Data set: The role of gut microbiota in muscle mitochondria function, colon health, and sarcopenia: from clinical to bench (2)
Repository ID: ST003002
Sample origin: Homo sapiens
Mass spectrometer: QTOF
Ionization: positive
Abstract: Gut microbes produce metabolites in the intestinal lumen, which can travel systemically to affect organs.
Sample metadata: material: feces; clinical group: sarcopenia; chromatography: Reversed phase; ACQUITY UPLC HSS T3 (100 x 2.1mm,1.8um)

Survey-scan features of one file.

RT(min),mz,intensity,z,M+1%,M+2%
1.46,102.055,3.0e2,-,-,-
1.47,181.097,7.6e2,-,-,-
1.48,239.138,6.7e2,-,-,-
1.48,260.203,3.8e2,-,-,-
1.48,230.150,3.2e2,-,-,-
1.49,95.061,9.2e2,-,-,-
1.49,112.087,7.1e2,-,-,-
1.49,227.929,2.4e2,-,-,-
1.50,126.022,5.1e2,-,-,-
1.50,243.083,3.6e2,-,-,-
1.50,215.990,2.8e2,-,-,-
1.50,268.104,7.4e2,-,-,-
1.50,159.993,3.8e2,-,-,-
1.50,126.999,3.2e2,-,-,-
1.50,78.023,2.6e2,-,-,-
1.50,159.971,2.4e2,-,-,-
1.51,155.082,9.4e2,-,-,-
1.51,224.127,4.5e2,-,-,-
1.51,290.086,4.4e2,-,-,-
1.51,78.968,3.1e2,-,-,-
1.51,229.082,3.1e2,-,-,-
1.52,189.992,3.1e2,-,-,-
1.52,128.070,2.9e2,-,-,-
1.53,107.049,7.9e2,-,-,-
1.53,302.207,5.8e2,-,-,-
1.53,253.118,4.8e2,-,-,-
1.53,283.982,3.8e2,-,-,-
1.53,133.927,3.0e2,-,-,-
1.54,205.969,7.0e2,-,-,-
1.54,246.996,4.9e2,-,-,-
1.54,273.097,4.4e2,-,-,-
1.55,82.998,1.4e3,-,-,-
1.55,180.138,6.8e2,-,-,-
1.55,287.972,3.7e2,-,-,-
1.55,174.148,3.4e2,-,-,-
1.55,245.185,7.0e2,-,-,-
1.55,257.123,4.6e2,-,-,-
1.55,265.116,3.6e2,-,-,-
1.55,272.937,2.5e2,-,-,-
1.56,398.201,3.9e2,-,-,-
1.57,143.019,5.3e2,-,-,-
1.57,231.136,4.9e2,-,-,-
1.57,247.114,3.9e2,-,-,-
1.57,166.051,3.8e2,-,-,-
1.57,217.191,3.2e2,-,-,-
1.57,237.123,2.8e2,-,-,-
1.58,183.112,9.2e2,-,-,-
1.58,184.061,7.7e2,-,-,-
1.58,153.041,4.7e2,-,-,-
1.58,141.102,4.4e2,-,-,-
1.58,100.973,3.2e2,-,-,-
1.58,238.108,3.1e2,-,-,-
1.58,274.128,2.7e2,-,-,-
1.59,131.950,1.6e3,-,-,-
1.59,161.081,5.2e2,-,-,-
1.59,201.124,3.5e2,-,-,-
1.59,193.097,2.5e2,-,-,-
1.60,157.974,8.2e2,-,-,-
1.60,181.072,4.8e2,-,-,-
1.60,342.211,4.4e2,-,-,-
1.60,241.118,3.6e2,-,-,-
1.60,167.071,2.9e2,-,-,-
1.60,245.100,1.4e3,-,-,-
1.60,141.040,8.3e2,-,-,-
1.60,261.134,7.9e2,-,-,-
1.60,177.948,5.0e2,-,-,-
1.60,227.139,4.4e2,-,-,-
1.60,124.076,4.1e2,-,-,-
1.60,264.090,3.9e2,-,-,-
1.60,209.092,3.9e2,-,-,-
1.61,279.144,1.7e3,-,-,-
1.61,382.149,1.3e3,-,-,-
1.61,70.958,8.8e2,-,-,-
1.61,312.145,6.0e2,-,-,-
1.61,290.139,5.5e2,-,-,-
1.61,279.100,5.4e2,-,-,-
1.61,267.134,5.3e2,-,-,-
1.61,615.281,4.8e2,-,-,-
1.61,104.993,3.8e2,-,-,-
1.61,289.103,3.5e2,-,-,-
1.61,218.925,2.6e2,-,-,-
1.62,70.981,1.0e3,-,-,-
1.62,243.124,6.6e2,-,-,-
1.62,223.112,6.5e2,-,-,-
1.62,328.195,6.2e2,-,-,-
1.62,200.091,6.0e2,-,-,-
1.62,125.026,5.4e2,-,-,-
1.62,98.962,5.3e2,-,-,-
1.62,257.149,4.8e2,-,-,-
1.62,136.923,4.5e2,-,-,-
1.62,151.123,4.0e2,-,-,-
1.62,96.962,3.6e2,-,-,-
1.62,191.022,3.5e2,-,-,-
1.62,78.023,2.9e2,-,-,-
1.62,74.932,2.8e2,-,-,-
1.63,180.102,1.4e3,-,-,-
1.63,187.064,1.2e3,-,-,-
1.63,171.966,8.0e2,-,-,-
1.63,268.153,4.2e2,-,-,-
1.63,280.104,4.1e2,-,-,-
